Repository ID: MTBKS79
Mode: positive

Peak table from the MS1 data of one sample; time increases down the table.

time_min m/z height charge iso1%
36.68 294.112 7.4e4 - -
36.68 937.558 6.3e4 1 51
36.71 126.544 9.5e4 - -
36.71 505.157 6.8e4 - -
36.74 126.542 1.2e5 - -
36.91 235.180 4.3e5 - -
36.91 518.324 1.2e5 1 16
36.94 469.353 7.1e4 - -
37.10 235.180 4.4e5 1 21
37.16 380.032 1.7e5 1 22
37.19 476.277 6.6e4 1 32
37.23 378.035 5.7e5 - -
37.43 236.184 1.0e5 - -
37.53 378.035 5.8e5 - -
37.53 518.324 2.6e5 1 21
37.53 380.032 1.9e5 - -
37.80 469.353 6.8e4 - -
37.90 236.184 9.9e4 - -
38.04 235.180 4.4e5 1 23
38.10 380.032 1.8e5 - -
38.21 236.184 1.0e5 - -
38.41 235.180 4.6e5 - -
38.79 236.184 1.1e5 - -
38.86 378.035 6.1e5 - -
38.86 380.032 1.9e5 1 21
38.89 235.180 4.7e5 - -
39.06 379.038 8.8e4 - -
39.10 377.041 1.1e5 - -
39.27 236.184 1.1e5 - -
39.27 520.339 8.6e4 1 34
39.37 235.180 4.8e5 1 20
39.40 235.176 7.2e4 - -
39.47 478.292 7.7e4 1 37
39.74 236.184 9.9e4 - -
39.77 377.041 1.1e5 - -
39.81 236.184 1.2e5 - -
39.90 235.180 4.8e5 1 18
39.90 520.339 1.6e5 1 32
40.00 380.032 1.9e5 - -
40.00 540.946 1.0e5 - -
